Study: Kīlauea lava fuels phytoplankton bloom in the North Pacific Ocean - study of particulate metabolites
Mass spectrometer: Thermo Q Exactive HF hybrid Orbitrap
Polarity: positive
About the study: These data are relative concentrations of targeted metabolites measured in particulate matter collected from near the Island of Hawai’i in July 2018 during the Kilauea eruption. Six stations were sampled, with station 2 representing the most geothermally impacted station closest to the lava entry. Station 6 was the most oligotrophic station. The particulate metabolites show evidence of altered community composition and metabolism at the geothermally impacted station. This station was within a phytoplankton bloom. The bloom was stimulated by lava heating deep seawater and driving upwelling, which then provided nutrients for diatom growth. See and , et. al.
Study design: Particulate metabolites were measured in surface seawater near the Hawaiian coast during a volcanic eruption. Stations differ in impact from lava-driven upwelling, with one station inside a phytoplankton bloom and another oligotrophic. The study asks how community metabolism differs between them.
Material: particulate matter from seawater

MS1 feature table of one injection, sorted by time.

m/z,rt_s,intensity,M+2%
414.6936,44,2.2e5,-
364.7245,44,2.2e5,-
582.5782,44,2.2e5,-
328.7561,44,2.2e5,-
332.7503,44,2.0e5,-
396.7366,44,2.0e5,-
540.5967,44,2.0e5,-
288.8508,44,1.9e5,-
386.7148,44,1.8e5,-
486.6325,44,1.6e5,-
410.6993,44,9.8e5,-
354.7377,44,7.9e5,-
348.7465,44,7.9e5,-
282.8348,44,7.3e5,-
291.0686,44,7.0e5,-
468.6581,44,6.4e5,-
278.9008,44,5.5e5,-
296.7791,44,5.2e5,-
215.8971,44,4.9e5,-
173.0921,44,4.7e5,-
180.8944,44,4.3e5,-
306.7655,44,4.2e5,-
310.7598,44,3.5e5,-
424.6800,44,3.4e5,-
194.8783,44,3.3e5,-
270.9644,44,3.2e5,-
277.8500,44,3.2e5,-
177.9461,44,3.2e5,-
129.0226,44,2.9e5,-
586.5723,44,2.8e5,-
530.6111,44,2.8e5,-
482.6385,44,2.7e5,-
700.4930,44,2.7e5,-
303.1186,44,2.5e5,-
94.0059,44,2.5e5,-
208.1002,44,2.4e5,-
644.5312,44,2.4e5,-
175.9131,44,2.3e5,-
291.8304,44,2.3e5,-
214.9426,44,2.1e5,-
